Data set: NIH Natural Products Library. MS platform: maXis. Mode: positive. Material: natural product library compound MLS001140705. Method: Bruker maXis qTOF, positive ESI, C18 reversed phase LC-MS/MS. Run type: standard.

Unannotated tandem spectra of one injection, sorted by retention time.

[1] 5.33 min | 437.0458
#, m/z (Th), Height
1, 142.0672, 48
2, 143.0724, 56
3, 144.0310, 64
4, 162.0308, 59
5, 178.0629, 52
6, 238.9645, 52
7, 287.0219, 47
8, 289.0723, 49
9, 303.1196, 100
10, 309.8686, 50
11, 328.2427, 59
12, 349.8061, 51
13, 429.1426, 80
14, 435.2372, 45

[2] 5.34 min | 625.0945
#, m/z (Th), Height
1, 142.0649, 8
2, 169.0770, 3
3, 185.1061, 3
4, 212.1168, 11
5, 256.0995, 15
6, 257.1019, 4
7, 271.1233, 100
8, 272.1266, 22
9, 283.1214, 25
10, 284.1246, 4
11, 285.1381, 18
12, 286.1423, 6
13, 355.1903, 27
14, 356.1963, 7

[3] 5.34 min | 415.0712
#, m/z (Th), Height
1, 95.9554, 3
2, 103.0523, 6
3, 105.0715, 3
4, 107.0868, 10
5, 115.0536, 3
6, 117.0702, 5
7, 118.0753, 3
8, 119.0849, 100
9, 120.0900, 11
10, 120.1126, 3
11, 123.0444, 3
12, 133.0636, 6
13, 133.0900, 3
14, 135.0790, 15

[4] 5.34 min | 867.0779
#, m/z (Th), Height
1, 123.9445, 6
2, 207.0723, 7
3, 256.7275, 7
4, 279.2991, 9
5, 286.0146, 6
6, 306.9850, 8
7, 378.0219, 6
8, 449.9839, 6
9, 453.1653, 100
10, 454.1706, 50
11, 455.1711, 19
12, 561.0796, 7
13, 562.9480, 7
14, 858.9423, 8

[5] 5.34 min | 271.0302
#, m/z (Th), Height
1, 119.0809, 21
2, 152.0555, 22
3, 154.0598, 20
4, 174.0569, 21
5, 203.0310, 19
6, 209.1740, 17
7, 242.9561, 22
8, 244.1149, 27
9, 253.0851, 21
10, 254.0938, 34
11, 255.0913, 100
12, 256.0968, 100
13, 258.1165, 19
14, 269.1060, 72

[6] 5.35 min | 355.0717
#, m/z (Th), Height
1, 136.1195, 36
2, 142.0674, 65
3, 146.0275, 31
4, 156.0772, 36
5, 167.0755, 66
6, 169.0778, 34
7, 196.1035, 36
8, 212.1229, 33
9, 255.8449, 34
10, 256.0987, 77
11, 257.0992, 38
12, 269.0994, 40
13, 271.1259, 100
14, 287.0152, 37

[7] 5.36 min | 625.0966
#, m/z (Th), Height
1, 142.0643, 7
2, 185.1059, 5
3, 212.1172, 12
4, 213.1222, 4
5, 256.0982, 23
6, 257.1042, 5
7, 271.1232, 100
8, 272.1255, 18
9, 283.1223, 19
10, 284.1252, 6
11, 285.1373, 19
12, 286.1387, 4
13, 355.1898, 24
14, 356.1919, 8

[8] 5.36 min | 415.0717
#, m/z (Th), Height
1, 97.0246, 4
2, 103.0502, 5
3, 104.0594, 11
4, 105.0688, 5
5, 107.0834, 21
6, 108.9920, 5
7, 117.0690, 6
8, 119.0854, 100
9, 120.0882, 22
10, 133.0627, 5
11, 135.0792, 6
12, 136.0820, 5
13, 151.0776, 4
14, 241.0849, 12

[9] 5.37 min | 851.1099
#, m/z (Th), Height
1, 218.0864, 4
2, 287.7065, 4
3, 320.0297, 4
4, 320.8812, 4
5, 332.9273, 4
6, 400.9298, 4
7, 431.4912, 5
8, 437.1931, 100
9, 437.2604, 5
10, 437.5317, 4
11, 438.1925, 37
12, 439.1966, 11
13, 440.2377, 4
14, 675.9527, 4

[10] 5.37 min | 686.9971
#, m/z (Th), Height
1, 110.9158, 8
2, 295.9409, 7
3, 298.1534, 8
4, 333.0445, 100
5, 334.0468, 16
6, 335.0416, 47
7, 336.0443, 12
8, 351.0538, 11
9, 353.0518, 10
10, 417.1112, 59
11, 418.1113, 19
12, 419.1095, 25
13, 420.1139, 8
14, 437.1886, 15

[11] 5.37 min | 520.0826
#, m/z (Th), Height
1, 169.0750, 9
2, 209.0816, 8
3, 255.0048, 7
4, 256.0962, 21
5, 257.1049, 11
6, 271.1244, 100
7, 272.1248, 33
8, 283.1235, 6
9, 286.1362, 14
10, 307.2043, 8
11, 337.0739, 7
12, 400.7744, 6
13, 437.1958, 14
14, 518.3728, 7

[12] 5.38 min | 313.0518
#, m/z (Th), Height
1, 115.0530, 2
2, 142.0648, 12
3, 144.0795, 3
4, 154.0652, 4
5, 254.0950, 7
6, 255.0925, 26
7, 256.1003, 100
8, 257.1025, 26
9, 268.0995, 4
10, 269.1071, 37
11, 270.1120, 11
12, 271.1218, 21
13, 272.1252, 6

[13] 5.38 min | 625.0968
#, m/z (Th), Height
1, 142.0649, 6
2, 185.1070, 5
3, 212.1170, 14
4, 256.0988, 25
5, 257.1016, 6
6, 269.1075, 3
7, 271.1224, 100
8, 272.1246, 22
9, 283.1216, 21
10, 284.1247, 7
11, 285.1365, 15
12, 286.1415, 3
13, 355.1902, 21
14, 356.1928, 7

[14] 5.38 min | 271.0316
#, m/z (Th), Height
1, 115.0624, 21
2, 115.9201, 18
3, 116.0573, 19
4, 135.0834, 20
5, 141.0534, 15
6, 154.0643, 16
7, 168.9558, 21
8, 197.9917, 17
9, 205.0007, 19
10, 214.8418, 16
11, 254.0870, 24
12, 255.0894, 40
13, 256.0947, 100
14, 269.1040, 52

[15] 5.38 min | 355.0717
#, m/z (Th), Height
1, 133.0645, 38
2, 142.0632, 100
3, 158.1374, 40
4, 166.0323, 54
5, 168.0851, 54
6, 169.0697, 39
7, 186.9564, 38
8, 255.0873, 48
9, 256.0979, 48
10, 257.1022, 47
11, 264.9977, 47
12, 272.1281, 60
13, 277.9000, 52
14, 283.0262, 43

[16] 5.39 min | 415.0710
#, m/z (Th), Height
1, 105.0655, 13
2, 107.0837, 15
3, 109.1353, 13
4, 115.0549, 13
5, 117.0672, 26
6, 119.0862, 100
7, 120.0877, 13
8, 135.0802, 20
9, 159.9219, 14
10, 178.0466, 14
11, 213.1008, 12
12, 256.1087, 13
13, 271.1184, 14
14, 327.1491, 21

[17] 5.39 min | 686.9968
#, m/z (Th), Height
1, 211.9432, 8
2, 271.1167, 10
3, 333.0420, 100
4, 334.0474, 45
5, 335.0417, 48
6, 336.0432, 17
7, 351.0519, 25
8, 361.0635, 14
9, 366.9016, 10
10, 417.1127, 50
11, 418.1135, 28
12, 419.1093, 58
13, 420.1182, 17
14, 561.0927, 8

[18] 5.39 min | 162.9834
#, m/z (Th), Height
1, 98.0014, 14
2, 99.8637, 6
3, 101.9473, 4
4, 104.0520, 11
5, 107.0490, 100
6, 107.9989, 4
7, 108.0535, 26
8, 109.0626, 6
9, 111.0146, 7
10, 115.0005, 13
11, 119.0530, 13
12, 135.0408, 12
13, 145.0261, 8
14, 145.0644, 10

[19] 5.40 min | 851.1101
#, m/z (Th), Height
1, 116.9897, 52
2, 211.0112, 34
3, 314.9336, 36
4, 374.1614, 33
5, 437.1992, 71
6, 438.1911, 100
7, 439.1917, 44
8, 448.8059, 37
9, 456.1724, 40
10, 464.9540, 42
11, 526.7255, 39
12, 538.8303, 42
13, 566.1342, 36
14, 683.1639, 37

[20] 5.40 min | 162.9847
#, m/z (Th), Height
1, 96.9972, 6
2, 102.0519, 5
3, 107.0496, 100
4, 107.0739, 6
5, 107.0809, 7
6, 108.0557, 11
7, 117.0372, 7
8, 119.0081, 7
9, 119.0475, 21
10, 128.0144, 6
11, 132.0632, 7
12, 134.0324, 8
13, 135.0466, 11
14, 137.0125, 7

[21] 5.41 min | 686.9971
#, m/z (Th), Height
1, 269.1080, 6
2, 271.1206, 13
3, 333.0437, 100
4, 334.0439, 38
5, 335.0417, 47
6, 336.0556, 7
7, 351.0529, 18
8, 353.0502, 6
9, 362.0517, 6
10, 417.1146, 66
11, 418.1135, 15
12, 419.1089, 37
13, 558.1686, 6
14, 561.1826, 6

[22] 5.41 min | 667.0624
#, m/z (Th), Height
1, 129.9901, 9
2, 156.0446, 9
3, 256.9791, 9
4, 270.9010, 9
5, 301.9456, 10
6, 302.9979, 13
7, 303.1434, 10
8, 315.3083, 12
9, 370.8237, 9
10, 418.9494, 9
11, 437.1917, 100
12, 438.1960, 19
13, 439.1970, 10
14, 538.3179, 9

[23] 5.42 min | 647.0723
#, m/z (Th), Height
1, 144.0762, 5
2, 213.1300, 5
3, 237.0145, 6
4, 271.1194, 11
5, 281.9927, 5
6, 293.1052, 41
7, 294.1055, 5
8, 295.1109, 8
9, 373.8383, 5
10, 377.0933, 6
11, 377.1704, 100
12, 377.3870, 5
13, 378.1743, 50
14, 381.0923, 5

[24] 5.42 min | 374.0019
#, m/z (Th), Height
1, 107.0641, 49
2, 110.0042, 71
3, 119.0047, 44
4, 119.0481, 37
5, 121.0259, 41
6, 137.0125, 52
7, 163.0353, 38
8, 175.0111, 46
9, 201.0364, 39
10, 209.0246, 88
11, 210.0266, 42
12, 255.2346, 100
13, 265.0011, 42
14, 299.1646, 38

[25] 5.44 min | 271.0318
#, m/z (Th), Height
1, 121.0327, 12
2, 128.8806, 12
3, 143.0698, 11
4, 154.0670, 11
5, 163.0387, 14
6, 174.7928, 13
7, 213.0806, 11
8, 254.0901, 19
9, 255.0938, 28
10, 256.0987, 100
11, 257.0992, 48
12, 267.0852, 11
13, 268.1025, 15
14, 269.1064, 39

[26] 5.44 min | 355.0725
#, m/z (Th), Height
1, 126.0516, 33
2, 134.9400, 27
3, 141.9958, 36
4, 142.0634, 89
5, 201.0251, 28
6, 254.0953, 26
7, 255.1066, 30
8, 256.1001, 99
9, 257.0940, 39
10, 269.1109, 48
11, 270.1122, 43
12, 271.1207, 100
13, 280.0955, 29
14, 330.9559, 34

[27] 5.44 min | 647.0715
#, m/z (Th), Height
1, 161.9951, 9
2, 165.0901, 9
3, 185.0131, 9
4, 256.1057, 10
5, 271.1209, 16
6, 293.1025, 49
7, 294.1073, 16
8, 295.9443, 8
9, 337.1617, 8
10, 377.1724, 100
11, 378.1761, 22
12, 379.1845, 10
13, 401.3165, 8
14, 414.2778, 10

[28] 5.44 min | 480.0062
#, m/z (Th), Height
1, 182.0124, 10
2, 182.0795, 6
3, 185.0245, 6
4, 191.0185, 9
5, 200.0206, 18
6, 201.0241, 6
7, 209.0246, 19
8, 243.2103, 7
9, 250.1799, 9
10, 253.0833, 100
11, 254.0847, 13
12, 271.0946, 19
13, 272.0331, 20
14, 273.0411, 6

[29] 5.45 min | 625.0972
#, m/z (Th), Height
1, 142.0655, 9
2, 185.1073, 7
3, 212.1183, 13
4, 213.1228, 2
5, 256.1000, 21
6, 257.1028, 5
7, 271.1232, 100
8, 272.1257, 20
9, 283.1222, 21
10, 284.1255, 4
11, 285.1381, 17
12, 286.1409, 2
13, 355.1913, 20
14, 356.1931, 4

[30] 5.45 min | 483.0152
#, m/z (Th), Height
1, 191.0085, 7
2, 195.0178, 8
3, 207.0033, 7
4, 209.0327, 7
5, 209.2428, 7
6, 211.0374, 6
7, 250.1811, 7
8, 253.0840, 100
9, 254.0839, 18
10, 255.1065, 7
11, 271.0930, 17
12, 273.1134, 6
13, 296.0128, 7
14, 319.0869, 6

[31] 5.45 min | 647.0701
#, m/z (Th), Height
1, 107.0558, 20
2, 120.9515, 20
3, 256.1025, 20
4, 269.8865, 18
5, 271.1304, 17
6, 293.1052, 22
7, 294.1064, 34
8, 296.0539, 18
9, 304.8820, 19
10, 370.9808, 19
11, 372.1624, 18
12, 375.1571, 21
13, 377.1740, 100
14, 378.1713, 31

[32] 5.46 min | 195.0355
#, m/z (Th), Height
1, 100.9991, 40
2, 117.0342, 43
3, 118.0397, 38
4, 119.0069, 76
5, 121.0296, 91
6, 122.0330, 71
7, 133.0233, 40
8, 134.0385, 100
9, 135.0394, 44
10, 137.0157, 87
11, 145.0453, 38
12, 146.0177, 45
13, 156.9235, 40
14, 165.9837, 38

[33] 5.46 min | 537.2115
#, m/z (Th), Height
1, 216.8683, 69
2, 243.0364, 78
3, 244.9359, 80
4, 296.1121, 76
5, 305.2087, 69
6, 309.1994, 76
7, 313.2055, 73
8, 354.9952, 80
9, 388.7966, 86
10, 403.2126, 100
11, 430.8548, 71
12, 433.2086, 78
13, 444.0670, 76
14, 526.7167, 88

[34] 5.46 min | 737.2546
#, m/z (Th), Height
1, 129.0478, 15
2, 142.0643, 100
3, 143.0698, 27
4, 156.0429, 26
5, 157.0582, 15
6, 253.0888, 13
7, 278.8599, 16
8, 283.1180, 23
9, 285.9032, 14
10, 439.1595, 18
11, 440.1561, 17
12, 443.1531, 14
13, 609.7532, 15
14, 716.7084, 14

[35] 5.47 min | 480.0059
#, m/z (Th), Height
1, 149.9837, 30
2, 206.2108, 47
3, 233.0932, 27
4, 241.0733, 35
5, 247.0867, 30
6, 248.1240, 34
7, 250.1774, 34
8, 251.1327, 33
9, 253.0804, 100
10, 285.9436, 32
11, 301.7866, 28
12, 312.1567, 27
13, 324.8871, 30
14, 392.2696, 28

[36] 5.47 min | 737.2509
#, m/z (Th), Height
1, 142.0649, 100
2, 156.0433, 33
3, 157.0482, 18
4, 160.0772, 16
5, 167.0752, 13
6, 271.1500, 14
7, 283.1235, 21
8, 303.9686, 14
9, 338.0794, 16
10, 421.1357, 13
11, 439.1530, 35
12, 440.1568, 15
13, 458.8631, 14
14, 526.8993, 16

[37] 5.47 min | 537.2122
#, m/z (Th), Height
1, 128.9574, 82
2, 151.0238, 66
3, 181.0630, 82
4, 191.0222, 78
5, 197.1134, 92
6, 219.9449, 76
7, 240.0576, 94
8, 247.9917, 96
9, 258.1577, 100
10, 276.0518, 74
11, 319.8658, 60
12, 385.1789, 82
13, 433.1713, 70
14, 476.2313, 62

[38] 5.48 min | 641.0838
#, m/z (Th), Height
1, 142.0622, 12
2, 154.9031, 13
3, 157.0507, 13
4, 169.0413, 13
5, 256.1055, 19
6, 257.1043, 18
7, 259.1100, 14
8, 271.1213, 100
9, 272.1264, 27
10, 283.1222, 17
11, 284.1237, 34
12, 285.1346, 17
13, 312.1473, 29
14, 369.1659, 17

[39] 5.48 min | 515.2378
#, m/z (Th), Height
1, 107.9617, 34
2, 115.0198, 100
3, 138.1283, 26
4, 143.0164, 43
5, 145.0117, 30
6, 257.0971, 35
7, 259.0722, 29
8, 271.1107, 37
9, 283.1871, 52
10, 291.0718, 26
11, 310.1345, 48
12, 322.0730, 32
13, 401.2167, 31
14, 407.1466, 35

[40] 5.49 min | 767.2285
#, m/z (Th), Height
1, 107.9721, 16
2, 324.9117, 17
3, 380.9408, 23
4, 386.8133, 15
5, 473.5423, 20
6, 524.9139, 16
7, 537.3936, 100
8, 538.3943, 40
9, 539.4053, 23
10, 541.4949, 15
11, 593.3912, 17
12, 624.8794, 15
13, 631.3889, 16
14, 730.7953, 21

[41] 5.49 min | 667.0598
#, m/z (Th), Height
1, 107.9742, 27
2, 170.0650, 25
3, 251.0822, 28
4, 254.1315, 23
5, 264.9622, 22
6, 338.8667, 22
7, 365.1426, 22
8, 375.3560, 21
9, 393.8794, 26
10, 422.4028, 27
11, 437.1973, 100
12, 438.1961, 43
13, 481.8550, 22
14, 537.4073, 27

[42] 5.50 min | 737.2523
#, m/z (Th), Height
1, 128.0504, 38
2, 142.0653, 100
3, 143.0650, 68
4, 155.9104, 44
5, 156.0426, 63
6, 266.7014, 47
7, 420.1682, 57
8, 430.0288, 62
9, 537.3946, 42
10, 545.3782, 39
11, 563.3675, 43
12, 594.1713, 44
13, 694.1898, 41
14, 695.9265, 39

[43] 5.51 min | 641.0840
#, m/z (Th), Height
1, 128.0504, 28
2, 211.0864, 31
3, 226.0942, 37
4, 256.0970, 55
5, 271.1214, 100
6, 272.1233, 65
7, 283.1246, 93
8, 284.1187, 33
9, 285.1435, 47
10, 306.8834, 28
11, 355.1817, 28
12, 369.1739, 43
13, 408.3120, 28
14, 440.0956, 28

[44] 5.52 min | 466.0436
#, m/z (Th), Height
1, 153.8424, 17
2, 167.0608, 100
3, 167.8636, 20
4, 169.0777, 61
5, 170.0795, 37
6, 196.0889, 92
7, 256.0977, 77
8, 257.1030, 29
9, 268.1110, 18
10, 271.1221, 64
11, 273.1301, 27
12, 282.1107, 17
13, 305.1812, 25
14, 355.1230, 18

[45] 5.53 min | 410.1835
#, m/z (Th), Height
1, 108.0922, 35
2, 133.0647, 31
3, 170.9618, 36
4, 172.9662, 34
5, 183.0504, 41
6, 241.0853, 100
7, 254.0620, 42
8, 265.1795, 30
9, 267.0728, 27
10, 269.1124, 28
11, 283.0903, 33
12, 297.1682, 26
13, 326.1407, 36
14, 327.1329, 33

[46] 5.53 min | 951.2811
#, m/z (Th), Height
1, 101.0352, 10
2, 279.3123, 10
3, 327.1221, 11
4, 373.7040, 11
5, 436.7331, 10
6, 437.1938, 100
7, 438.1919, 17
8, 439.1899, 27
9, 535.1000, 10
10, 537.3966, 28
11, 538.3803, 13
12, 647.7374, 10
13, 743.3481, 11
14, 883.0474, 10

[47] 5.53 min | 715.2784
#, m/z (Th), Height
1, 248.8860, 32
2, 274.9554, 35
3, 300.1330, 33
4, 323.2066, 31
5, 328.0515, 31
6, 350.7670, 38
7, 425.2181, 29
8, 437.1891, 100
9, 438.1927, 44
10, 439.1822, 31
11, 488.1892, 33
12, 516.0693, 31
13, 554.2035, 37
14, 584.0567, 41

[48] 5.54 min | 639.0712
#, m/z (Th), Height
1, 125.0170, 31
2, 216.9770, 28
3, 251.2054, 32
4, 256.0167, 36
5, 256.1063, 73
6, 257.0986, 28
7, 271.1221, 100
8, 272.1267, 39
9, 279.0330, 28
10, 283.1226, 46
11, 285.1381, 40
12, 297.1280, 30
13, 312.1439, 62
14, 369.1638, 32

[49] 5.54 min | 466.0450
#, m/z (Th), Height
1, 140.0452, 24
2, 144.0804, 18
3, 167.0594, 82
4, 168.0645, 38
5, 169.0775, 53
6, 182.9884, 17
7, 196.0860, 47
8, 256.0984, 100
9, 257.0996, 29
10, 269.0954, 24
11, 271.1238, 83
12, 282.1152, 23
13, 283.1274, 17
14, 296.1192, 19

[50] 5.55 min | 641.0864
#, m/z (Th), Height
1, 145.0191, 8
2, 169.0803, 8
3, 235.7663, 8
4, 256.0970, 16
5, 257.1002, 13
6, 257.1046, 8
7, 271.1223, 100
8, 272.1228, 30
9, 282.1100, 9
10, 283.1206, 18
11, 285.1405, 13
12, 288.9131, 8
13, 297.1144, 11
14, 312.1524, 13

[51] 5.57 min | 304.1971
#, m/z (Th), Height
1, 159.9901, 24
2, 160.9709, 22
3, 160.9911, 18
4, 212.2348, 100
5, 213.2260, 27
6, 256.0963, 27
7, 260.9282, 13
8, 274.7309, 3
9, 283.0600, 19

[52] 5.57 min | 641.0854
#, m/z (Th), Height
1, 154.0695, 13
2, 168.0673, 13
3, 256.0979, 36
4, 257.1069, 16
5, 264.7226, 15
6, 271.1203, 100
7, 272.1298, 16
8, 283.1215, 43
9, 284.1281, 15
10, 285.1337, 24
11, 293.1026, 13
12, 312.1486, 44
13, 353.1661, 14
14, 438.1190, 15

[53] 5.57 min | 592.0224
#, m/z (Th), Height
1, 106.0677, 21
2, 112.0759, 100
3, 140.0931, 18
4, 155.0159, 76
5, 156.0178, 17
6, 184.0390, 81
7, 199.0238, 19
8, 240.1018, 70
9, 325.1311, 34
10, 327.1204, 41
11, 353.1715, 17
12, 388.2005, 18
13, 484.2130, 20
14, 588.8521, 17

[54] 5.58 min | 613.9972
#, m/z (Th), Height
1, 241.1198, 40
2, 262.0817, 80
3, 289.2074, 34
4, 290.0508, 43
5, 311.1367, 34
6, 321.2950, 33
7, 327.7990, 42
8, 347.1088, 64
9, 394.8559, 36
10, 398.2247, 34
11, 404.8409, 40
12, 506.2034, 67
13, 556.2620, 38
14, 578.2264, 100

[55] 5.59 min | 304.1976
#, m/z (Th), Height
1, 108.1479, 31
2, 121.0127, 15
3, 142.9199, 20
4, 212.2383, 100
5, 213.2359, 55
6, 213.8075, 13
7, 213.8890, 18
8, 214.2326, 25
9, 222.9391, 19
10, 256.0993, 24
11, 271.7895, 19
12, 278.0926, 32
13, 282.9527, 3

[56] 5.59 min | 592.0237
#, m/z (Th), Height
1, 112.0751, 100
2, 155.0166, 64
3, 173.0786, 17
4, 184.0426, 70
5, 197.0373, 19
6, 240.1065, 81
7, 242.1034, 27
8, 287.1193, 19
9, 325.1285, 54
10, 327.1306, 21
11, 351.1710, 17
12, 367.1306, 23
13, 399.8784, 22
14, 546.2152, 17

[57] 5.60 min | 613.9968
#, m/z (Th), Height
1, 112.0764, 45
2, 225.0212, 39
3, 262.0947, 37
4, 271.1599, 41
5, 289.1565, 40
6, 347.1221, 73
7, 357.1433, 39
8, 359.1245, 39
9, 373.1537, 37
10, 388.9967, 45
11, 506.1943, 100
12, 578.2253, 41
13, 580.2362, 38
14, 585.1821, 39

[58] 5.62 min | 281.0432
#, m/z (Th), Height
1, 101.0011, 27
2, 103.0576, 27
3, 105.0696, 32
4, 107.0846, 37
5, 122.9647, 13
6, 133.0648, 100
7, 135.0856, 7
8, 151.0751, 37
9, 160.0428, 24
10, 160.0604, 20
11, 169.9144, 46
12, 180.9880, 29
13, 217.1086, 28
14, 268.0715, 21

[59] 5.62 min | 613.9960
#, m/z (Th), Height
1, 218.9424, 70
2, 255.1859, 94
3, 263.0896, 75
4, 327.9321, 62
5, 379.2024, 60
6, 437.1777, 68
7, 438.1978, 85
8, 506.2055, 70
9, 507.2091, 100
10, 548.2357, 62
11, 563.9770, 68
12, 578.2103, 75
13, 593.1530, 64
14, 612.2028, 87

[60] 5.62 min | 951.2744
#, m/z (Th), Height
1, 133.0737, 8
2, 134.0236, 11
3, 134.9977, 12
4, 356.8160, 9
5, 436.1542, 9
6, 437.1921, 100
7, 438.1962, 34
8, 438.2936, 10
9, 518.3635, 11
10, 537.3903, 16
11, 538.3911, 15
12, 539.4034, 12
13, 552.8963, 9
14, 655.7849, 10

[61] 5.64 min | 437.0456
#, m/z (Th), Height
1, 133.0672, 42
2, 154.0645, 41
3, 216.0952, 39
4, 256.0896, 50
5, 264.7224, 48
6, 275.0833, 41
7, 297.0031, 66
8, 301.1644, 57
9, 309.0313, 41
10, 311.0458, 51
11, 312.0546, 100
12, 321.1093, 46
13, 345.1902, 43
14, 383.1503, 57

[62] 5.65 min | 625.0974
#, m/z (Th), Height
1, 158.0999, 18
2, 171.0943, 18
3, 176.0684, 18
4, 203.9790, 20
5, 256.0948, 18
6, 271.1214, 100
7, 279.0692, 19
8, 283.1335, 22
9, 355.1921, 45
10, 356.1840, 19
11, 401.1927, 20
12, 428.8574, 26
13, 481.0426, 19
14, 621.4660, 22

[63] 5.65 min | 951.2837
#, m/z (Th), Height
1, 107.9659, 21
2, 158.9620, 23
3, 216.0132, 24
4, 283.1282, 27
5, 309.0558, 24
6, 314.2805, 21
7, 327.1577, 24
8, 342.8755, 21
9, 358.1331, 25
10, 435.8470, 21
11, 436.9114, 21
12, 437.1930, 40
13, 537.3920, 100
14, 538.3983, 38

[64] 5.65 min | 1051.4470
#, m/z (Th), Height
1, 268.9648, 12
2, 309.7595, 22
3, 428.1117, 17
4, 441.8550, 13
5, 537.3869, 100
6, 538.3876, 29
7, 539.3947, 24
8, 555.7500, 14
9, 582.9646, 16
10, 606.7685, 22
11, 715.8612, 13
12, 742.0562, 13
13, 782.7017, 13
14, 826.1805, 14

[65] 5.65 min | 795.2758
#, m/z (Th), Height
1, 107.9679, 67
2, 128.9551, 100
3, 142.0788, 88
4, 168.0645, 76
5, 288.9060, 96
6, 313.1983, 65
7, 320.8846, 86
8, 378.2148, 65
9, 401.8507, 67
10, 408.9637, 96
11, 418.8271, 96
12, 430.9620, 94
13, 437.2068, 75
14, 491.9866, 86

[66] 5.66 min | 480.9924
#, m/z (Th), Height
1, 106.0666, 34
2, 155.0160, 100
3, 169.0434, 16
4, 184.0392, 28
5, 198.0424, 16
6, 240.1015, 70
7, 242.0906, 20
8, 280.8611, 15
9, 297.1475, 18
10, 322.0518, 31
11, 324.9765, 21
12, 334.7614, 21
13, 423.2176, 25
14, 435.0833, 17

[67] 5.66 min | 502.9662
#, m/z (Th), Height
1, 98.1197, 100
2, 109.1001, 69
3, 135.0811, 79
4, 158.9596, 72
5, 217.1382, 76
6, 228.0018, 79
7, 315.1671, 79
8, 355.2242, 83
9, 395.1408, 79
10, 408.1354, 67
11, 416.1882, 67
12, 421.1157, 88
13, 467.1404, 69
14, 500.0499, 81

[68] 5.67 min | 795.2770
#, m/z (Th), Height
1, 128.9462, 82
2, 135.0025, 69
3, 241.9983, 84
4, 385.0815, 67
5, 407.8701, 80
6, 410.1806, 67
7, 417.1149, 84
8, 503.1389, 100
9, 511.9496, 69
10, 538.3922, 78
11, 615.7641, 73
12, 634.7947, 80
13, 736.0674, 88
14, 757.9616, 75

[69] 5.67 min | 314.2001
#, m/z (Th), Height
1, 200.1120, 26
2, 212.9849, 35
3, 228.0829, 37
4, 248.9990, 26
5, 255.0845, 38
6, 256.0990, 100
7, 257.1006, 25
8, 271.1208, 59
9, 272.1176, 28
10, 273.1268, 26
11, 282.2637, 42
12, 285.1400, 25
13, 290.0407, 28
14, 295.1268, 28

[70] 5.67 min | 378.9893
#, m/z (Th), Height
1, 145.0646, 66
2, 234.1067, 55
3, 251.0666, 54
4, 255.0495, 48
5, 285.0526, 51
6, 291.0652, 48
7, 304.1042, 50
8, 307.0600, 90
9, 309.0796, 49
10, 321.0731, 73
11, 322.0758, 47
12, 336.1070, 47
13, 337.0730, 100
14, 372.1281, 50

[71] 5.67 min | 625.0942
#, m/z (Th), Height
1, 95.0199, 23
2, 133.0854, 28
3, 142.0647, 24
4, 144.0811, 19
5, 241.0889, 22
6, 256.1013, 57
7, 271.1225, 100
8, 283.1263, 20
9, 296.1157, 21
10, 309.8369, 20
11, 354.8867, 20
12, 370.8507, 21
13, 470.0972, 20
14, 513.2744, 25

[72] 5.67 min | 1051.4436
#, m/z (Th), Height
1, 206.0195, 17
2, 239.0844, 21
3, 283.9515, 17
4, 298.1329, 16
5, 357.1210, 15
6, 369.2083, 15
7, 505.1454, 16
8, 537.3922, 100
9, 538.3898, 44
10, 539.3845, 22
11, 556.4875, 17
12, 597.1301, 19
13, 800.0757, 15
14, 824.9233, 17

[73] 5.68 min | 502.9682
#, m/z (Th), Height
1, 155.0176, 62
2, 156.0228, 98
3, 189.1295, 58
4, 228.1392, 60
5, 253.0959, 60
6, 332.9149, 66
7, 355.1801, 83
8, 372.1483, 100
9, 395.1516, 78
10, 399.2233, 65
11, 434.1052, 62
12, 457.2843, 69
13, 467.1639, 95
14, 468.1541, 63

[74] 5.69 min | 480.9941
#, m/z (Th), Height
1, 106.0643, 75
2, 139.0214, 27
3, 155.0176, 100
4, 156.0203, 39
5, 184.0376, 44
6, 197.0378, 39
7, 198.0457, 29
8, 214.0557, 44
9, 216.0608, 30
10, 217.2678, 26
11, 240.1072, 59
12, 246.9280, 33
13, 341.9045, 26
14, 415.2032, 26

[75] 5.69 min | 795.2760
#, m/z (Th), Height
1, 113.0098, 71
2, 135.0028, 92
3, 214.7697, 67
4, 282.1608, 79
5, 298.9040, 75
6, 312.1436, 73
7, 338.9631, 67
8, 341.8898, 87
9, 437.1984, 71
10, 487.0740, 63
11, 679.6182, 71
12, 735.4862, 65
13, 750.0010, 100
14, 768.6694, 65

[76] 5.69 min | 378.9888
#, m/z (Th), Height
1, 107.0520, 53
2, 161.1304, 59
3, 247.1313, 52
4, 270.1032, 53
5, 279.0627, 52
6, 293.0659, 56
7, 295.0557, 89
8, 297.0728, 58
9, 305.1228, 57
10, 321.0773, 53
11, 335.0991, 100
12, 336.1025, 71
13, 337.0764, 70
14, 345.0916, 53

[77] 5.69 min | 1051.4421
#, m/z (Th), Height
1, 204.7564, 13
2, 288.9206, 14
3, 392.1920, 13
4, 413.1213, 13
5, 434.9931, 14
6, 454.3057, 14
7, 525.1254, 13
8, 537.3987, 100
9, 538.4010, 46
10, 553.3898, 14
11, 572.4141, 16
12, 643.3041, 15
13, 735.0383, 13
14, 990.8099, 14

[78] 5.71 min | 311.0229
#, m/z (Th), Height
1, 109.0982, 40
2, 116.9556, 48
3, 117.0589, 38
4, 142.0681, 40
5, 144.0168, 38
6, 151.0266, 41
7, 183.0542, 100
8, 255.0958, 56
9, 256.1030, 96
10, 269.1047, 95
11, 270.1099, 41
12, 271.1242, 45
13, 274.0489, 40
14, 296.1229, 38

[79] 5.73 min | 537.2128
#, m/z (Th), Height
1, 134.9841, 89
2, 156.0399, 78
3, 158.9271, 100
4, 170.9306, 80
5, 181.0713, 67
6, 183.0558, 67
7, 212.1116, 76
8, 238.8845, 75
9, 284.1495, 73
10, 336.0483, 75
11, 338.8598, 80
12, 391.1473, 80
13, 434.8096, 71
14, 504.2201, 82

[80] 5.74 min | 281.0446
#, m/z (Th), Height
1, 105.0698, 43
2, 112.9905, 56
3, 133.0660, 100
4, 184.9510, 44
5, 208.1792, 41
6, 265.0694, 44

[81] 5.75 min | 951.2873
#, m/z (Th), Height
1, 135.0049, 46
2, 187.0601, 29
3, 197.1947, 32
4, 268.9297, 26
5, 327.7020, 27
6, 394.9590, 31
7, 435.1768, 29
8, 437.1946, 100
9, 438.1970, 58
10, 535.8589, 27
11, 537.3969, 87
12, 538.3820, 74
13, 624.4326, 30
14, 948.6040, 30

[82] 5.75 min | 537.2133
#, m/z (Th), Height
1, 224.1000, 60
2, 233.0302, 54
3, 253.0005, 49
4, 279.1495, 51
5, 303.8512, 54
6, 322.7955, 56
7, 338.1569, 62
8, 351.8042, 58
9, 369.2017, 100
10, 370.1883, 49
11, 395.4735, 68
12, 437.1952, 52
13, 473.3049, 70
14, 505.9424, 76

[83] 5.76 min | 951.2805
#, m/z (Th), Height
1, 270.0799, 16
2, 293.8974, 20
3, 335.7056, 16
4, 437.1926, 100
5, 438.1973, 18
6, 438.2032, 44
7, 439.2242, 28
8, 447.0714, 22
9, 458.0585, 20
10, 528.1797, 19
11, 537.3971, 40
12, 537.6309, 22
13, 538.3986, 23
14, 539.3961, 45

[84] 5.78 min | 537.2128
#, m/z (Th), Height
1, 135.0326, 70
2, 142.0624, 89
3, 149.0262, 100
4, 207.0350, 91
5, 207.0579, 74
6, 212.9473, 93
7, 235.2990, 72
8, 245.0297, 83
9, 257.1103, 81
10, 264.0077, 81
11, 282.2538, 87
12, 290.0578, 78
13, 380.0988, 81
14, 490.8755, 74

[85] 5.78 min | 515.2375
#, m/z (Th), Height
1, 111.1113, 33
2, 115.0177, 50
3, 117.8980, 32
4, 129.9880, 39
5, 137.1268, 27
6, 143.0140, 100
7, 154.0919, 32
8, 174.0568, 38
9, 207.0293, 31
10, 226.0377, 27
11, 277.0187, 39
12, 300.2124, 25
13, 348.0105, 43
14, 437.1950, 40

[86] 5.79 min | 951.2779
#, m/z (Th), Height
1, 162.0510, 46
2, 295.1167, 46
3, 303.1403, 62
4, 331.1482, 46
5, 359.1551, 49
6, 430.8148, 48
7, 437.1889, 53
8, 488.1806, 52
9, 537.3929, 100
10, 538.3859, 65
11, 573.4562, 45
12, 676.1036, 45
13, 699.7709, 54
14, 736.6565, 46

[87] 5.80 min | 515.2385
#, m/z (Th), Height
1, 105.0029, 37
2, 115.0284, 29
3, 143.0121, 100
4, 161.0291, 23
5, 162.0359, 37
6, 217.1061, 28
7, 247.1716, 42
8, 269.1126, 30
9, 271.1222, 37
10, 346.1307, 27
11, 367.8294, 30
12, 371.1079, 24
13, 391.1515, 26
14, 413.1126, 28

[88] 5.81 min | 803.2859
#, m/z (Th), Height
1, 220.9323, 6
2, 292.9088, 5
3, 307.1560, 6
4, 343.1195, 6
5, 369.2048, 6
6, 391.1751, 5
7, 526.6810, 5
8, 537.3937, 100
9, 538.3944, 23
10, 539.3950, 14
11, 540.4094, 6
12, 542.2186, 5
13, 557.8833, 6
14, 631.0500, 5

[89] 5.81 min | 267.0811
#, m/z (Th), Height
1, 98.0548, 18
2, 98.9857, 100
3, 99.0506, 3
4, 116.9964, 13
5, 120.9517, 9
6, 186.9350, 14
7, 224.1119, 14

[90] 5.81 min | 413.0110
#, m/z (Th), Height
1, 98.0646, 40
2, 122.1431, 47
3, 155.0619, 41
4, 214.9094, 29
5, 239.0196, 35
6, 241.0875, 100
7, 242.0945, 37
8, 242.1503, 40
9, 252.0578, 53
10, 265.1895, 51
11, 265.9906, 53
12, 267.0776, 58
13, 327.1367, 31
14, 343.1232, 30

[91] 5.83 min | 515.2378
#, m/z (Th), Height
1, 115.0221, 43
2, 129.0254, 42
3, 133.0349, 41
4, 143.0167, 100
5, 144.0248, 53
6, 161.0164, 33
7, 222.0933, 34
8, 249.1562, 29
9, 250.1782, 30
10, 251.1172, 39
11, 261.0699, 40
12, 277.1412, 34
13, 278.8901, 40
14, 383.2132, 31
